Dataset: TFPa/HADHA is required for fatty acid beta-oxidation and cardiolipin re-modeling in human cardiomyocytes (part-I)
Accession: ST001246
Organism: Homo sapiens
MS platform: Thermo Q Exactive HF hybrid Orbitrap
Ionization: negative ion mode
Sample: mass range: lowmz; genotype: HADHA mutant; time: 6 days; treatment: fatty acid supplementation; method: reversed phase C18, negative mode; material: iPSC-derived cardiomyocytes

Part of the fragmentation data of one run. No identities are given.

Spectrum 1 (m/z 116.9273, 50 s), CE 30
<mz>90.0083 99.9246 116.9271</mz>
<ab>3 24 100</ab>

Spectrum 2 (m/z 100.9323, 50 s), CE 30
<mz>94.0554 100.9323</mz>
<ab>3 100</ab>

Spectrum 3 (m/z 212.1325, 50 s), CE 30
<mz>92.0493 134.0268 136.0426 141.0003 146.0965 148.1122 156.0114</mz>
<ab>31 6 26 30 49 100 22</ab>

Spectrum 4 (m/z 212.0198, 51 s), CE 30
<mz>92.0493 134.0267 136.0427 141.0003 146.0964 148.1122 156.0115</mz>
<ab>26 5 17 28 46 100 20</ab>

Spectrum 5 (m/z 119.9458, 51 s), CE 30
<mz>119.9239 120.0190 120.0554</mz>
<ab>7 10 100</ab>

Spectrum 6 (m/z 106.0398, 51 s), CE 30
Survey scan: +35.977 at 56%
<mz>70.0666 94.4254 106.0399</mz>
<ab>2 2 100</ab>

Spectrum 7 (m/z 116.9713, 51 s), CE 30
<mz>90.0082 99.9246</mz>
<ab>10 100</ab>

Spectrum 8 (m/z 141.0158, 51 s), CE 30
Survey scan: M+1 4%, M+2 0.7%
<mz>75.1144 88.6471 141.0198</mz>
<ab>24 23 100</ab>

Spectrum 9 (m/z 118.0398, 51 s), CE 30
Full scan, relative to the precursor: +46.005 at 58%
<mz>80.0205 91.0291 100.9244 118.0397</mz>
<ab>8 51 28 100</ab>

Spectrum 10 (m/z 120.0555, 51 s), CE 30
<mz>71.3438 74.6684 120.0556</mz>
<ab>4 5 100</ab>

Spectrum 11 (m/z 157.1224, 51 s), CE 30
<mz>93.0527 98.9379 99.8622 113.9250 114.9328 116.0242 130.0401 157.1224</mz>
<ab>4 12 2 32 2 4 9 100</ab>

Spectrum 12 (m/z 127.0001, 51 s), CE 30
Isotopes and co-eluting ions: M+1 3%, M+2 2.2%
<mz>81.0633</mz>
<ab>100</ab>

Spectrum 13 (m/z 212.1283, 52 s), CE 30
<mz>92.0493 134.0267 136.0428 141.0005 146.0965 148.1122 156.0116</mz>
<ab>30 6 23 27 43 100 17</ab>

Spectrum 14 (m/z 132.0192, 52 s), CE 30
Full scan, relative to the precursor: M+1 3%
<mz>77.0131 91.0288 115.0481 127.8403 132.0191</mz>
<ab>100 51 22 19 38</ab>

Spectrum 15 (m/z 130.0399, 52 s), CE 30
<mz>72.9672 89.0132 89.9011 130.0402</mz>
<ab>10 41 9 100</ab>

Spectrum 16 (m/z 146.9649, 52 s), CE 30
<mz>78.1452</mz>
<ab>100</ab>

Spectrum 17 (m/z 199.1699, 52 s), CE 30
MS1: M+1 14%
<mz>92.9267 172.0521 199.1698</mz>
<ab>5 1 100</ab>

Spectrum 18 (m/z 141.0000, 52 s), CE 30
<mz>77.7300 99.5723 114.0085 139.4654</mz>
<ab>67 80 100 79</ab>

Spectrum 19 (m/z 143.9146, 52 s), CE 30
<mz>99.9246 143.9146</mz>
<ab>100 7</ab>

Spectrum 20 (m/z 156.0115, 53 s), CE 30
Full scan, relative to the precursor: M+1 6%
<mz>79.9799 92.0493 129.0441 156.0114</mz>
<ab>1 39 1 100</ab>

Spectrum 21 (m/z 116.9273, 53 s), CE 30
<mz>90.0082 99.9246 116.9271</mz>
<ab>2 21 100</ab>

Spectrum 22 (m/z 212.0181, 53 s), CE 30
<mz>92.0493 134.0270 136.0426 141.0003 146.0965 148.1121 156.0112</mz>
<ab>30 6 21 28 44 100 22</ab>

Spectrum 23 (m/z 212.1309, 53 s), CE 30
<mz>92.0493 134.0271 136.0426 141.0004 146.0965 148.1122 156.0115</mz>
<ab>27 6 22 30 48 100 21</ab>

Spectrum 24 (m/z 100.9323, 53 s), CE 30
<mz>83.0630 100.9321</mz>
<ab>3 100</ab>

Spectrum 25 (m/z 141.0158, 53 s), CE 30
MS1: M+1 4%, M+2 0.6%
<mz>123.5145 125.8173 138.5016 141.0190</mz>
<ab>21 23 25 100</ab>

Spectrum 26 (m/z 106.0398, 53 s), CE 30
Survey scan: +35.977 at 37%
<mz>75.6023 90.0084 93.3568 97.2950 106.0399</mz>
<ab>3 3 3 3 100</ab>

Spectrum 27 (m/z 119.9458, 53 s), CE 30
<mz>111.0358 114.9601</mz>
<ab>96 100</ab>

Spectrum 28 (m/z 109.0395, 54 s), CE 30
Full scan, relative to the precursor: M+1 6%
<mz>82.0283 84.2205 109.0395</mz>
<ab>20 10 100</ab>

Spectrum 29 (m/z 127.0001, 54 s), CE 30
<mz>75.5923 97.9982 101.4049</mz>
<ab>100 97 89</ab>

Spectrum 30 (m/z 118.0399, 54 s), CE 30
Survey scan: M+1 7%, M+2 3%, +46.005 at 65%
<mz>78.0288 88.9629 91.0290 100.9247 118.0399</mz>
<ab>7 6 57 37 100</ab>
